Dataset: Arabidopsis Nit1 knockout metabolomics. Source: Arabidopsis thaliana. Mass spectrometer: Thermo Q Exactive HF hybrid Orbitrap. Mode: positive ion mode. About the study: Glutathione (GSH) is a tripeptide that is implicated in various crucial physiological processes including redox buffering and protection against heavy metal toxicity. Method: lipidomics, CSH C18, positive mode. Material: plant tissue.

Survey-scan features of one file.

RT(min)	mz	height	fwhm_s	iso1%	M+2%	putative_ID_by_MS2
5.24	885.5542	6.0e6	8	73	-
5.25	907.5236	2.2e8	6	73	41
5.29	772.5862	5.7e7	3	45	12	C43H82NO8P [M+H]+
5.29	929.5049	9.5e6	3	68	32
5.29	768.5551	1.8e7	3	50	15
5.30	397.3834	1.3e7	2	34	5
5.30	392.7784	5.9e6	3	41	-
5.31	149.0236	2.2e7	2	-	-	C8H5O3+
5.31	784.5496	1.2e7	3	47	13
5.31	716.5236	8.6e6	4	39	11	PE 34:2, C39H74NO8P [M+H]+
5.31	812.6178	6.1e6	3	48	-	C46H87NO8P+
5.31	742.5398	2.2e8	2	46	11	PE 36:3, C41H76NO8P [M+H]+
5.31	798.6020	3.1e7	3	49	13	C45H85NO8P+
5.31	764.5215	7.9e6	3	42	10	C41H76NO8P [M+Na]+
5.34	789.5500	6.2e6	3	47	11
5.35	734.5710	2.2e7	4	47	11
5.38	149.0236	2.2e7	6	-	-	C8H5O3+
5.38	915.6029	2.0e7	4	54	16
5.38	910.6477	1.5e7	3	51	15
5.40	637.4812	7.2e6	2	44	10
5.41	632.5258	3.7e7	3	41	10	DG 36:5, C39H66O5 [M+NH4]+
5.42	782.5678	7.7e6	4	49	-
5.42	784.5476	5.4e6	4	55	13
5.44	760.5866	6.8e8	3	47	12	C42H82NO8P [M+H]+
5.44	936.6629	4.5e7	3	52	18
5.44	579.5354	3.3e7	3	42	8	C37H71O4+
5.44	768.5756	2.4e7	3	43	11	PG 34:0, C40H79O10P [M+NH4]+
5.44	730.5392	8.9e6	3	41	9	PE 35:2, C40H76NO8P [M+H]+
5.44	751.5498	7.3e6	3	41	11
5.44	190.1430	6.7e6	3	12	-
5.45	313.2740	1.2e7	3	20	2	C19H37O3+
5.46	772.5940	1.6e8	3	48	13
5.46	575.5040	9.5e6	3	44	-	C37H67O4+
5.46	339.2898	8.3e6	3	28	-	C21H39O3+
5.46	593.5146	5.9e6	3	37	17
5.46	777.5495	2.9e7	4	47	13
5.46	941.6185	8.8e6	5	67	20
5.46	337.2740	5.6e6	3	24	-
5.46	800.6257	5.4e6	3	39	12
5.49	1194.8194	5.5e6	3	81	36
5.53	907.5236	1.2e8	3	74	41
5.53	798.6100	3.1e7	3	52	-
5.53	149.0236	2.9e7	9	9	-	C8H5O3+
5.53	803.5655	1.9e7	3	50	14
5.55	494.5665	6.6e7	3	37	7	C34H72N+
5.59	786.6023	6.4e8	3	49	13	C44H85NO8P+
5.59	808.5835	1.8e7	4	50	15
5.59	962.6787	8.2e6	3	55	19
5.59	196.6469	6.7e6	3	12	-
5.62	812.6174	1.9e7	4	54	16	C46H87NO8P+
5.62	718.5393	1.5e7	4	42	-	PE 34:1, C39H76NO8P [M+H]+
5.62	967.6342	6.0e6	4	61	17
5.64	149.0236	2.4e7	10	-	-	C8H5O3+
5.65	798.6100	6.4e6	4	50	15
5.67	803.5656	1.3e7	4	50	14
5.71	891.5282	7.1e6	4	70	38
5.73	749.6241	1.2e7	4	60	18
5.75	784.6615	2.5e7	4	59	18
5.76	744.5554	6.9e7	3	46	12
5.76	774.6020	1.1e7	3	46	13
5.77	766.5369	5.7e6	5	51	13
5.78	812.6180	1.3e7	3	51	-	C46H87NO8P+
5.82	149.0236	2.4e7	11	-	-	C8H5O3+
5.82	391.2848	8.2e6	52	-	-
5.85	608.5259	6.2e7	3	40	9
5.85	613.4811	2.7e7	3	43	9
5.85	636.5568	6.0e6	3	42	11
5.86	634.5415	2.0e7	3	45	-
5.86	639.4968	8.3e6	3	42	11
5.88	552.5359	1.5e7	4	36	8	Cer 35:1;O2, C35H69NO3 [M+H]+
5.89	663.4548	1.6e8	3	47	11
5.89	680.4815	7.4e7	4	48	11
5.89	750.5595	4.6e7	4	54	14
5.89	708.5134	2.7e7	4	47	12
5.89	764.5751	1.8e7	4	52	14
5.89	685.4367	1.1e7	4	47	11
5.96	774.6105	4.3e7	4	49	14
5.97	779.5655	4.5e7	4	48	12
5.98	149.0236	2.4e7	2	-	-	C8H5O3+
6.00	749.6244	7.9e6	3	58	16	C53H81O2+
6.00	938.6792	6.4e6	4	53	21
6.01	943.6344	1.2e7	4	56	18
6.01	550.6296	8.3e6	4	40	8
6.01	149.0236	2.3e7	2	-	-	C8H5O3+
6.05	186.0584	1.2e7	58	-	-
6.05	149.0236	2.1e7	3	-	-	C8H5O3+
6.07	784.6617	9.3e6	4	56	18
6.07	788.6179	7.0e7	4	51	15	C44H87NO8P+
6.07	842.6731	3.1e7	6	54	16
6.07	816.6574	2.1e7	5	52	16
6.07	838.6393	6.5e6	6	50	16
6.10	805.5814	6.2e6	3	44	15
6.12	864.6550	1.0e7	6	-	-
6.12	885.5545	3.7e7	4	64	24
6.13	149.0236	2.3e7	5	-	-	C8H5O3+
6.18	893.5444	5.6e8	5	74	41
6.18	892.5374	5.5e7	4	-	-
6.18	223.3819	6.0e6	5	40	-
6.21	522.5980	1.3e7	4	38	6
6.21	768.5785	1.1e7	4	52	16
6.23	149.0236	2.3e7	4	-	-	C8H5O3+
6.24	814.6335	5.7e6	3	60	16	C46H88NO8P [M+H]+
6.26	149.0236	2.3e7	4	-	-	C8H5O3+
6.26	749.6245	5.6e6	3	49	14
6.27	679.6192	2.0e7	4	54	15
6.28	697.6297	1.0e7	6	58	17
6.28	732.6670	7.1e6	4	55	15	C50H86NO2+
6.29	885.5541	1.4e7	4	60	21
6.31	610.5415	6.7e7	4	42	9
6.31	784.6616	1.1e7	6	62	17
6.32	615.4967	2.6e7	4	41	9
6.36	149.0236	2.7e7	4	-	-	C8H5O3+
6.39	636.5571	9.1e6	4	43	-	DG 36:3, C39H70O5 [M+NH4]+
6.39	641.5125	5.9e6	3	44	9
6.41	149.0236	2.5e7	3	-	-	C8H5O3+
6.41	772.5865	9.0e6	4	45	11
6.42	442.4050	5.6e6	3	29	6
6.44	149.0236	2.5e7	2	-	-	C8H5O3+
6.44	580.5462	1.1e7	4	46	11
6.44	915.5258	8.3e6	6	78	38
6.44	870.6233	5.8e6	5	59	19	PS 42:3, C48H88NO10P [M+H]+
6.47	565.5676	7.8e6	4	37	9
6.48	893.5443	2.2e8	3	74	41
6.48	892.5366	1.6e7	3	-	-
6.52	636.5572	7.4e6	3	44	10	DG 36:3, C39H70O5 [M+NH4]+
6.55	569.4355	5.4e6	8	40	9	C40H57O2+
6.61	149.0236	2.9e7	10	-	-	C8H5O3+
6.62	545.5092	1.9e7	3	43	8
6.62	680.6210	9.1e6	6	45	11	C42H81NO5 [M+H]+
6.62	798.6024	7.2e6	3	51	13	PE 40:3, C45H84NO8P [M+H]+
6.62	654.6044	6.4e6	4	45	10	C40H79NO5 [M+H]+
6.69	789.6170	1.6e7	4	59	17
6.69	784.6617	4.6e7	4	57	17
6.69	749.6245	3.8e7	4	57	16	C53H81O2+
6.69	149.0236	2.5e7	5	-	-	C8H5O3+
6.73	548.5048	7.3e7	3	39	9	C35H66NO3+
6.74	844.6890	3.9e7	4	55	15	C48H93NO10 [M+H]+
6.74	866.6708	1.5e7	7	55	19	C48H93NO10 [M+Na]+
6.74	682.6358	6.3e6	3	45	12	C42H84NO5+
6.77	869.5593	9.9e6	5	63	-
6.84	872.6378	6.7e6	6	50	16
6.84	553.4412	6.6e6	4	42	9
6.87	149.0236	2.7e7	5	-	-	C8H5O3+
6.96	301.1415	6.0e6	29	17	-
6.99	638.5731	6.1e6	4	46	10	DG 36:2, C39H72O5 [M+NH4]+
7.03	826.6338	6.4e6	4	54	15	PE 42:3, C47H88NO8P [M+H]+
7.06	800.6179	1.6e7	4	47	15	PE 40:2, C45H86NO8P [M+H]+
7.11	149.0236	2.8e7	11	-	-	C8H5O3+
7.11	784.6612	5.8e6	4	61	16
7.15	747.6816	7.9e6	7	63	16
7.15	149.0236	2.7e7	2	-	-	C8H5O3+
7.15	593.5990	7.2e6	4	39	10
7.19	149.0236	2.6e7	3	-	-	C8H5O3+
7.20	787.6013	6.4e6	3	60	-
7.21	747.6090	1.2e7	3	57	20
7.22	782.6459	1.4e7	3	59	-
7.23	893.5565	1.0e7	8	71	22
7.24	871.5753	1.2e9	5	62	20
7.24	217.8898	1.3e7	5	19	-
7.24	826.6340	9.6e6	5	51	15	PE 42:3, C47H88NO8P [M+H]+
7.24	217.8966	8.2e6	5	18	-
7.24	218.1403	8.0e6	5	-	-
7.29	682.6356	1.0e7	4	46	11	C42H83NO5 [M+H]+
7.33	149.0236	2.7e7	8	-	-	C8H5O3+
7.39	872.7181	3.7e7	3	56	18
7.39	149.0236	2.8e7	5	-	-	C8H5O3+
7.39	508.5460	1.4e7	4	38	8
7.39	747.6089	1.3e7	5	58	19
7.39	894.7014	1.0e7	3	58	20
7.39	710.6669	5.7e6	3	47	13
7.41	832.2421	9.9e7	4	80	69
7.41	854.6885	2.4e7	4	59	19	C53H92NO7+
7.42	814.6722	6.2e6	4	71	18
7.43	893.5561	1.2e7	7	59	18
7.44	871.5748	4.6e8	5	63	20
7.44	614.5730	2.2e7	4	36	9	DG 34:0, C37H72O5 [M+NH4]+
7.44	579.5353	1.2e7	4	37	10	C37H71O4+
7.44	613.5715	8.6e6	4	-	-
7.45	648.6087	7.5e7	4	52	13
7.48	149.0235	3.1e7	4	-	-	C8H5O3+
7.48	782.6457	1.4e7	8	56	-
7.48	784.6595	7.1e6	4	51	16
7.52	149.0236	2.9e7	3	-	-	C8H5O3+
7.56	666.6406	9.3e6	4	49	13	C42H84NO4+
7.59	301.1415	6.5e6	10	19	2
7.60	149.0236	2.8e7	4	-	-	C8H5O3+
7.66	149.0236	2.9e7	4	-	-	C8H5O3+
7.68	751.6401	7.5e6	4	58	17	C53H83O2+
7.69	768.6668	1.7e8	4	59	17
7.69	828.6493	4.7e7	4	54	15	PE 42:2, C47H90NO8P [M+H]+
7.69	773.6216	1.4e7	4	60	18
7.69	850.6312	6.3e6	4	44	10	C47H90NNaO8P+
7.73	648.6091	9.1e7	3	50	12
7.73	613.5718	8.2e6	3	46	12
7.86	861.6594	9.5e6	5	58	19
7.87	856.7043	2.5e7	4	59	18
7.87	668.6565	1.0e7	4	48	11
7.89	149.0236	3.6e7	15	-	-	C8H5O3+
7.93	906.2616	3.1e8	3	89	78
7.98	301.1414	8.1e6	7	-	-
8.00	149.0236	3.9e7	4	9	-	C8H5O3+
8.04	536.5775	1.4e7	3	41	8
8.08	642.6042	9.4e7	3	41	10	DG 36:0, C39H76O5 [M+NH4]+
8.08	607.5667	5.9e7	3	43	9	C39H75O4+
8.08	647.5594	3.7e7	4	41	9
8.08	814.6722	2.5e7	4	62	19
8.08	341.3054	8.9e6	3	23	-	C21H41O3+
8.08	818.6880	6.7e6	3	52	17	C50H92NO7+
8.09	149.0236	3.7e7	4	9	-	C8H5O3+
8.18	301.1415	7.1e6	6	-	-
8.19	694.6724	8.0e6	5	49	12
8.27	832.7041	5.4e7	4	59	18	C51H94NO7+
8.27	397.3835	2.6e7	4	32	6
8.28	856.6803	9.7e6	4	50	9	PE 44:2, C49H94NO8P [M+H]+
8.30	537.4452	8.4e7	4	37	8
8.30	536.4384	5.4e7	4	-	-
8.30	837.6592	1.1e7	4	51	16
8.30	581.4362	1.1e7	4	44	9	C41H57O2+
8.31	535.4308	6.6e6	4	-	-
8.33	716.6722	7.2e8	4	56	16
8.33	179.1646	7.3e6	4	15	-
8.34	681.6347	6.4e7	4	55	16
8.34	698.6616	2.7e7	4	59	16
8.34	721.6264	7.5e7	3	54	14
8.41	980.2804	4.8e8	3	95	87
8.41	149.0236	3.7e7	19	-	-	C8H5O3+
8.44	149.0235	3.6e7	2	-	-	C8H5O3+
8.44	714.6560	7.4e6	4	51	-
8.45	941.6529	5.5e6	4	63	23
8.47	864.6340	7.0e7	4	64	23
8.47	149.0236	3.2e7	3	-	-	C8H5O3+
8.47	886.6155	1.3e7	4	64	21
8.52	812.6567	1.6e7	4	57	20
8.52	890.7248	7.7e6	3	58	20
8.60	149.0236	3.6e7	5	10	-	C8H5O3+
8.65	149.0236	4.4e7	6	9	1	C8H5O3+
8.65	301.1415	9.0e6	6	-	-
8.65	716.6720	5.9e6	4	61	-
8.71	768.6667	3.5e7	4	60	18
8.71	773.6214	6.0e6	4	56	15
8.73	149.0236	3.4e7	2	-	-	C8H5O3+
8.76	149.0236	3.5e7	2	-	-	C8H5O3+
8.76	654.6560	1.3e7	4	50	13	C45H84NO+
8.86	1054.2994	2.5e8	4	105	102
8.90	149.0236	3.2e7	3	-	-	C8H5O3+
8.91	892.7407	1.9e7	3	63	23	TG 54:8, C57H94O6 [M+NH4]+
8.91	897.6960	7.0e6	4	66	21	C57H94O6 [M+Na]+
8.96	149.0236	3.7e7	6	-	-	C8H5O3+
8.98	301.1415	9.1e6	20	-	-
9.04	149.0236	4.3e7	3	8	-	C8H5O3+
9.08	149.0236	3.5e7	3	-	-	C8H5O3+
9.14	784.7348	4.3e8	4	61	19
9.14	789.6890	3.5e7	3	59	17
9.14	749.6971	3.2e7	4	65	18
9.14	766.7239	1.3e7	4	64	17
9.19	149.0236	3.6e7	8	-	-	C8H5O3+
9.22	301.1414	9.1e6	4	18	3
9.26	125.5882	8.4e6	3	16	-
9.26	1128.3183	2.1e8	3	112	-
9.26	125.4772	8.4e6	3	34	-
9.26	125.3661	7.4e6	3	26	-
9.30	766.6511	6.5e8	3	59	17
9.30	771.6055	3.2e7	3	59	17
9.30	749.6242	2.2e7	3	55	19	C53H81O2+
9.30	899.7114	9.2e6	4	59	20
9.30	191.6591	6.6e6	3	15	-
9.31	894.7558	4.6e7	3	65	21
9.31	868.7403	1.1e7	3	64	16	TG 52:6, C55H94O6 [M+NH4]+
9.33	149.0235	3.5e7	7	-	-	C8H5O3+
9.41	149.0236	4.0e7	6	9	-	C8H5O3+
9.49	149.0236	3.5e7	3	-	-	C8H5O3+
9.49	301.1415	1.1e7	33	-	-
9.55	722.7188	2.1e7	4	56	15	C50H92NO+
9.56	149.0236	3.9e7	7	9	-	C8H5O3+
9.65	149.0236	3.2e7	3	-	-	C8H5O3+
9.69	870.7564	1.4e7	4	66	17
9.71	149.0236	3.7e7	5	-	-	C8H5O3+
9.72	896.7720	2.3e7	5	66	24	TG 54:6, C57H98O6 [M+NH4]+
9.72	901.7271	9.5e6	5	60	19	C57H98NaO6+
9.81	922.7879	2.1e7	4	66	22	TG 56:7, C59H100O6 [M+NH4]+
9.81	927.7432	8.2e6	4	65	24	C59H100NaO6+
9.83	149.0236	4.3e7	6	9	-	C8H5O3+
9.84	852.7974	2.6e7	4	70	23
9.89	149.0236	3.7e7	4	-	-	C8H5O3+
9.89	690.6200	2.0e7	4	50	11
9.89	395.3679	1.1e7	4	32	5	C29H47+
9.89	695.5753	7.6e6	4	52	14
9.92	709.5908	1.5e7	4	51	13
9.93	409.3835	3.3e7	3	33	5	C30H49+
9.93	704.6355	2.4e7	4	54	15	C48H82NO2+
10.05	873.7752	1.3e7	4	-	-
10.05	877.7271	7.5e6	3	57	19
10.07	872.7719	2.2e7	4	-	-
10.07	834.7140	9.3e6	3	63	20
10.07	903.7427	8.2e6	4	59	20	C57H100O6 [M+Na]+
10.08	898.7874	2.7e7	5	62	21	TG 54:5, C57H100O6 [M+NH4]+
10.08	409.3835	7.8e6	4	33	6	C30H49+
10.08	704.6355	7.3e6	4	51	16	C48H82NO2+
10.11	423.3991	2.8e7	4	35	5	C31H51+
10.11	718.6512	2.1e7	4	54	15	C49H84NO2+
10.11	678.6198	1.7e7	5	54	15
10.11	383.3678	1.4e7	4	29	4	C28H47+
10.11	723.6064	9.9e6	4	54	15
10.14	924.8031	6.0e7	4	63	22	TG 56:6, C59H102O6 [M+NH4]+
10.15	929.7582	1.5e7	4	68	22	C59H102NaO6+
10.22	149.0236	4.0e7	18	-	-	C8H5O3+
10.32	692.6357	1.8e8	3	51	14	C47H82NO2+
10.32	397.3835	1.2e8	3	33	5
10.32	149.0236	4.2e7	5	-	-	C8H5O3+
10.32	697.5907	3.8e7	4	52	13
10.32	395.3679	1.3e7	4	27	-
10.32	840.7608	1.2e7	3	69	21
10.32	545.5091	7.4e6	3	44	13
10.32	1000.8505	6.5e6	3	78	35
10.35	409.3835	3.9e7	4	33	5	C30H49+
10.35	706.6511	1.8e7	4	51	14	C48H84NO2+
10.36	149.0236	3.8e7	2	-	-	C8H5O3+
10.38	711.6065	8.9e6	4	-	-
10.43	874.7874	1.2e7	4	64	21
10.44	301.1415	7.5e6	7	18	-
10.51	926.8189	6.3e7	4	67	23	TG 56:5, C59H104O6 [M+NH4]+
10.51	900.8032	2.4e7	4	62	22
10.51	423.3991	2.0e7	3	34	6	C31H51+
10.51	931.7739	1.5e7	4	63	22	C59H104O6 [M+Na]+
10.51	383.3678	1.1e7	3	31	6	C28H47+
10.51	409.3835	8.8e6	3	33	5	C30H49+
10.51	905.7584	5.6e6	7	-	-
10.52	720.6669	9.5e6	3	55	14	C49H86NO2+
10.52	680.6357	7.8e6	3	57	15
10.57	952.8345	9.1e6	4	67	27	TG 58:6, C61H106O6 [M+NH4]+
10.61	149.0236	4.2e7	17	9	-	C8H5O3+
10.67	842.7764	9.5e6	4	64	21
10.70	694.6513	9.1e7	4	53	14	C47H80O2 [M+NH4]+
10.70	398.3868	4.1e7	4	-	-
10.70	700.6097	1.4e7	4	-	-
10.72	397.3835	1.3e8	4	-	-
10.72	699.6064	2.8e7	4	-	-
10.72	545.5091	1.0e7	8	46	10
10.72	399.3901	6.8e6	4	-	-
10.76	149.0236	4.0e7	3	-	-	C8H5O3+
10.79	149.0236	4.5e7	3	-	-	C8H5O3+
10.79	876.8033	7.0e6	5	60	19	TG 52:2, C55H102O6 [M+NH4]+
10.80	907.7741	8.2e6	4	62	21	C57H104O6 [M+Na]+
10.82	902.8188	2.5e7	4	63	23	TG 54:3, C57H104O6 [M+NH4]+
10.84	928.8345	3.5e7	4	66	23	TG 56:4, C59H106O6 [M+NH4]+
10.84	933.7899	9.3e6	4	69	21	C59H106NaO6+
10.90	149.0236	4.7e7	6	9	-	C8H5O3+
10.90	954.8503	2.7e7	3	67	23	TG 58:5, C61H108O6 [M+NH4]+
10.90	959.8056	8.3e6	3	74	23	C61H108NaO6+
10.95	149.0236	4.9e7	9	8	-	C8H5O3+
10.95	869.8345	3.0e7	4	58	18
10.95	874.7896	8.1e6	4	53	19
10.96	908.8234	2.3e7	4	68	25
11.04	818.7766	1.1e7	4	59	18
11.04	545.5092	1.1e7	4	47	9
11.11	908.8236	8.0e6	3	67	25
11.14	545.5092	9.7e6	4	48	12
11.16	948.8548	2.1e7	3	71	27
11.16	904.8345	1.3e7	4	61	21	TG 54:2, C57H106O6 [M+NH4]+
11.16	1020.8763	5.4e6	6	89	34
11.16	930.8501	2.5e7	4	68	23
11.18	956.8658	2.3e7	4	69	24	TG 58:4, C61H110O6 [M+NH4]+
11.18	149.0236	4.9e7	7	-	-	C8H5O3+
11.28	910.8393	2.4e7	4	70	27
11.28	367.3366	7.6e6	4	29	4
11.33	149.0236	4.7e7	8	-	-	C8H5O3+
11.35	301.1415	1.2e7	15	16	-
11.37	898.8391	9.7e6	5	72	25
11.38	149.0236	4.4e7	4	-	-	C8H5O3+
11.40	910.8390	1.2e7	3	72	23
11.49	976.8863	9.6e7	4	77	28
11.49	981.8414	9.6e6	5	70	26
11.49	681.6346	6.8e6	4	55	14
11.51	958.8815	9.6e6	6	71	26	TG 58:3, C61H112O6 [M+NH4]+
11.55	149.0236	4.8e7	4	9	-	C8H5O3+
11.61	912.8545	9.6e6	4	69	26
11.63	886.8388	1.6e7	4	70	23
11.63	848.8231	6.6e6	3	63	21
11.68	369.3521	9.3e8	5	30	4	C27H45+
11.68	1076.0159	1.3e7	5	81	37
11.68	724.6982	3.4e8	5	54	15	CE 22:1, C49H86O2 [M+NH4]+
11.68	729.6530	2.3e7	6	53	15
11.72	886.8390	1.0e7	3	64	25
11.75	149.0236	4.8e7	6	-	-	C8H5O3+
11.75	926.8704	1.9e7	3	67	27
11.75	952.8861	8.1e6	3	75	30
11.75	978.9023	1.9e8	3	76	28
11.75	681.6347	1.7e7	4	55	14
11.75	983.8569	1.5e7	4	72	29
11.75	698.6612	6.8e6	4	58	13
11.80	914.8704	1.4e7	3	72	26
11.81	149.0236	4.1e7	3	-	-	C8H5O3+
11.84	966.9023	5.7e6	4	74	28
11.85	149.0236	5.4e7	2	8	-	C8H5O3+
11.85	301.1415	8.5e6	9	18	2
11.89	1044.9493	7.8e7	2	81	32
11.89	940.8860	7.9e6	3	73	27
11.89	1049.9043	6.1e6	3	86	35
11.94	149.0236	6.2e7	7	-	-	C8H5O3+
11.96	980.9175	9.9e7	3	77	30
